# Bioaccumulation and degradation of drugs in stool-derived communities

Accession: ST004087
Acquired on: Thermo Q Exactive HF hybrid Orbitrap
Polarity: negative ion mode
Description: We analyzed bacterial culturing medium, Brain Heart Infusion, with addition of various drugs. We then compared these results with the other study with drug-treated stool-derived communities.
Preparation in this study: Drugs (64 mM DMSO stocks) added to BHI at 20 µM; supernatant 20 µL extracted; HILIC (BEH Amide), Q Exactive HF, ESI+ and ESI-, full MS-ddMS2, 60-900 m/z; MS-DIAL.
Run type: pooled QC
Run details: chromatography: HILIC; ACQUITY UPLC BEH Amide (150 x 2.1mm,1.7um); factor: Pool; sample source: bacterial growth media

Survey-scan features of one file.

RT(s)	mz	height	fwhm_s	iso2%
127	188.035	1.3e5	2	-
127	305.048	1.2e5	2	-
127	405.225	1.3e6	3	-
127	441.236	9.5e5	3	4
127	259.130	7.7e5	5	-
127	234.101	6.5e5	2	-
127	153.066	3.3e5	2	-
127	264.076	2.7e5	3	-
127	303.050	2.0e5	2	-
127	454.232	1.5e5	3	-
127	309.121	1.3e5	2	-
127	326.209	1.3e6	5	-
127	261.055	6.7e5	3	-
127	378.143	4.4e5	3	-
127	671.306	3.3e5	3	-
127	100.003	2.9e5	3	-
127	281.125	2.0e5	2	-
127	361.137	1.9e5	3	-
127	385.246	1.7e5	3	-
127	468.247	1.5e5	3	-
127	271.096	1.3e5	2	-
127	336.115	1.3e5	3	-
128	625.336	1.4e6	4	11
128	139.984	1.2e6	3	-
128	342.167	9.3e5	3	-
128	116.928	4.1e5	9	-
128	264.088	3.3e5	3	-
128	358.181	3.2e5	8	-
128	348.193	1.9e5	3	-
128	429.218	1.7e5	4	-
128	392.220	1.6e5	5	-
128	587.331	1.6e5	3	-
128	692.401	1.4e5	2	-
128	264.055	1.3e5	3	-
128	314.184	1.3e6	2	-
128	68.995	1.0e6	9	-
128	219.008	4.7e5	3	-
128	322.131	3.2e5	2	-
128	412.134	1.9e5	3	-
128	317.135	1.8e5	3	-
128	188.056	1.8e5	5	-
128	302.162	1.6e5	2	-
128	440.201	1.3e5	5	-
128	362.209	1.2e5	2	-
129	295.112	7.4e5	3	-
129	526.234	3.4e5	3	-
129	195.114	1.6e5	2	-
129	415.221	1.4e5	4	-
129	226.978	1.2e5	3	-
129	302.151	5.6e5	2	-
129	214.072	2.6e5	4	-
129	536.262	1.9e5	2	-
129	678.385	1.4e5	2	-
130	437.277	9.4e5	6	-
130	344.146	7.4e5	2	-
130	296.100	7.4e5	2	-
130	424.184	4.1e5	2	-
130	477.272	2.9e5	2	-
130	333.029	2.8e5	2	-
130	215.140	2.4e5	2	-
130	280.083	1.8e5	2	-
130	439.209	1.8e5	4	-
130	367.163	1.8e5	2	-
130	383.194	1.6e5	13	-
130	183.092	1.5e5	2	-
130	197.056	1.2e5	3	-
130	560.322	1.2e5	1	-
130	197.012	6.6e5	5	-
130	428.202	2.8e5	3	-
130	113.007	2.4e5	5	-
130	265.054	2.4e5	2	-
130	233.035	2.1e5	4	-
130	579.351	1.8e5	2	-
130	399.262	1.4e5	3	-
130	470.215	1.3e5	2	-
130	535.278	1.2e5	2	-
130	151.061	5.8e5	3	-
130	360.195	4.4e5	4	-
130	197.066	4.1e5	3	-
130	219.089	2.8e5	2	-
130	203.067	2.8e5	5	-
130	343.149	2.6e5	1	-
131	221.024	2.8e5	4	-
131	255.065	1.5e5	2	-
131	209.833	6.8e5	2	-
131	215.868	4.1e5	2	-
131	258.819	4.0e5	2	-
131	253.827	3.8e5	2	-
131	261.813	2.8e5	2	-
131	257.151	2.2e5	2	-
131	127.869	2.2e5	3	-
131	221.842	2.1e5	2	-
132	376.152	1.4e6	2	-
132	350.185	1.2e6	4	33
132	180.066	8.9e5	2	-
132	227.049	6.8e5	4	-
132	545.283	5.9e5	3	-
132	324.157	5.1e5	3	-
132	256.822	4.8e5	2	-
132	486.203	3.6e5	2	-
